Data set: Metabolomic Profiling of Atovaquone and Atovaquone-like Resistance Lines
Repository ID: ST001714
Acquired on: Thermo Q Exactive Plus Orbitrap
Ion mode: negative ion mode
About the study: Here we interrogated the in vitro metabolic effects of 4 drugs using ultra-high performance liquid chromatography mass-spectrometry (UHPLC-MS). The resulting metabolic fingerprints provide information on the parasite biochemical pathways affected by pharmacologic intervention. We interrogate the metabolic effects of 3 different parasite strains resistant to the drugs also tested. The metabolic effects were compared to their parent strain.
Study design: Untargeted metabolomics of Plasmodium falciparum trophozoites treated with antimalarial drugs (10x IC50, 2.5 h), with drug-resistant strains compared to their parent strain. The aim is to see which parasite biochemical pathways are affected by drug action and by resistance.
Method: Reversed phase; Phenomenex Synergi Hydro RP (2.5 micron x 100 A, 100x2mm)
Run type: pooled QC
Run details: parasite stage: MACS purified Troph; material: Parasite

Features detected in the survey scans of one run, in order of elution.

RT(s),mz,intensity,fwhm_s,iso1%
1301,523.379,1.5e5,7,27
1301,877.771,1.4e5,5,58
1301,531.423,1.2e5,7,-
1301,493.400,1.1e5,7,27
1302,355.297,2.3e5,10,24
1302,547.430,1.2e5,8,26
1304,441.370,1.4e5,9,26
1305,526.459,2.5e5,11,32
1305,455.386,2.1e5,14,30
1305,568.506,1.8e5,15,-
1305,455.422,9.9e4,6,28
1308,469.402,1.7e5,9,29
1308,395.365,1.4e5,8,24
1312,313.079,1.0e5,11,-
1313,579.307,1.1e5,7,31
1314,457.402,7.2e5,9,28
1314,555.286,1.1e5,6,30
1316,318.244,1.4e5,7,23
1316,387.324,1.4e5,13,24
1316,340.250,1.1e5,7,20
1317,528.475,1.3e5,9,31
1317,469.438,1.2e5,7,34
1320,599.321,3.6e5,7,31
1322,357.313,1.6e5,12,21
1322,299.202,1.4e5,7,22
1323,524.300,1.1e5,7,23
1324,462.335,9.6e4,6,31
1325,469.402,1.5e5,8,29
1325,511.305,4.6e5,6,27
1327,289.219,1.5e5,7,15
1329,526.459,2.0e5,9,33
1336,452.279,9.9e4,8,25
1336,387.324,9.4e4,16,-
1337,341.318,5.5e5,8,22
